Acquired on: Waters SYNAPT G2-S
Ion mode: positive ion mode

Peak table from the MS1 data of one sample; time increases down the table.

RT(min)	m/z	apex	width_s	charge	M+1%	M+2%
5.04	163.038	5.3e2	3	-	-	-
5.04	294.180	5.2e2	6	-	-	-
5.04	123.043	4.1e2	5	-	-	-
5.04	127.024	4.0e2	15	-	-	-
5.04	558.126	4.0e2	4	-	-	-
5.06	188.128	1.1e3	10	-	-	-
5.06	143.030	8.7e2	19	-	-	-
5.06	185.959	8.7e2	12	-	-	-
5.06	279.091	4.0e2	12	-	-	-
5.06	157.097	3.7e2	18	-	-	-
5.08	431.095	1.3e3	12	-	-	-
5.08	469.049	1.2e3	9	1	19	-
5.08	348.929	9.4e2	14	-	-	-
5.08	362.367	8.7e2	17	1	13	-
5.08	211.068	7.4e2	12	-	-	-
5.08	148.096	6.7e2	7	-	-	-
5.08	205.998	5.4e2	12	-	-	-
5.08	487.506	5.4e2	17	-	-	-
5.08	832.233	4.8e2	7	-	-	-
5.08	833.238	4.2e2	19	-	-	-
5.08	705.135	4.0e2	6	-	-	-
5.08	243.134	3.8e2	6	-	-	-
5.10	279.096	4.2e2	10	-	-	-
5.11	162.055	9.1e2	6	-	-	-
5.11	285.154	8.4e2	12	-	-	-
5.11	104.070	6.4e2	8	-	-	-
5.11	473.933	5.4e2	12	-	-	-
5.11	284.333	5.3e2	11	-	-	-
5.11	469.055	5.1e2	9	1	43	-
5.11	811.033	4.8e2	9	-	-	-
5.11	686.198	4.0e2	20	-	-	-
5.14	206.102	9.0e2	12	-	-	-
5.14	123.055	9.0e2	14	-	-	-
5.14	228.145	8.9e2	5	-	-	-
5.14	758.217	8.3e2	12	1	75	-
5.14	212.077	5.5e2	9	-	-	-
5.14	141.065	4.3e2	14	-	-	-
5.14	140.002	4.1e2	19	-	-	-
5.14	451.959	4.1e2	11	-	-	-
5.14	848.976	4.0e2	9	-	-	-
5.16	189.018	1.1e3	12	-	-	-
5.16	398.020	9.7e2	9	-	-	-
5.16	227.042	9.0e2	9	-	-	-
5.16	251.036	6.2e2	6	-	-	-
5.16	101.008	6.0e2	11	-	-	-
5.16	773.071	4.9e2	7	-	-	-
5.16	684.191	4.2e2	10	-	-	-
5.16	834.234	4.1e2	22	-	-	-
5.18	414.002	1.4e3	8	-	-	-
5.18	288.985	1.0e3	10	-	-	-
5.18	539.020	7.9e2	9	-	-	-
5.18	130.050	7.9e2	19	-	-	-
5.18	163.978	5.6e2	11	-	-	-
5.18	147.991	5.3e2	9	-	-	-
5.18	685.201	5.1e2	14	-	-	-
5.18	451.952	4.8e2	6	-	-	-
5.18	832.239	4.6e2	6	-	-	-
5.18	501.064	4.3e2	7	-	-	-
5.19	163.969	1.2e3	13	-	-	-
5.19	273.006	1.1e3	8	-	-	-
5.19	128.018	7.4e2	11	-	-	-
5.19	701.987	6.0e2	4	-	-	-
5.19	228.053	4.4e2	10	-	-	-
5.19	523.037	3.8e2	7	-	-	-
5.19	124.087	3.8e2	9	-	-	-
5.19	789.053	3.7e2	9	-	-	-
5.21	705.379	1.1e3	7	-	-	-
5.21	166.072	9.5e2	10	-	-	-
5.21	198.087	8.9e2	8	-	-	-
5.21	225.010	6.4e2	11	-	-	-
5.21	110.071	5.5e2	6	-	-	-
5.21	376.049	5.1e2	11	-	-	-
5.21	310.963	5.1e2	9	-	-	-
5.21	125.026	5.1e2	7	-	-	-
5.21	240.987	4.5e2	11	-	-	-
5.21	789.043	3.9e2	8	-	-	-
5.21	188.091	3.9e2	13	-	-	-
5.23	165.054	1.1e3	4	-	-	-
5.23	355.262	9.3e2	6	-	-	-
5.23	204.134	7.3e2	8	-	-	-
5.23	373.272	4.4e2	7	-	-	-
5.24	332.956	7.9e2	5	-	-	-
5.24	760.219	6.0e2	5	-	-	-
5.24	148.004	4.8e2	14	-	-	-
5.24	293.062	4.5e2	6	-	-	-
5.24	215.117	4.5e2	3	-	-	-
5.24	156.076	3.8e2	6	-	-	-
5.26	514.532	1.3e3	4	-	-	-
5.26	593.327	1.1e3	7	1	35	-
5.28	120.966	1.7e3	5	-	-	-
5.28	685.961	1.1e3	12	-	-	-
5.28	821.018	1.1e3	4	-	-	-
5.28	181.008	1.1e3	7	-	-	-
5.28	366.975	9.9e2	5	-	-	-
5.28	603.960	7.0e2	10	-	-	-
5.28	249.002	5.8e2	5	-	-	-
5.30	595.972	1.8e3	11	2	43	-
5.30	739.021	1.7e3	5	1	40	-
5.30	731.992	1.4e3	6	-	-	-
5.30	813.995	1.3e3	9	-	-	-
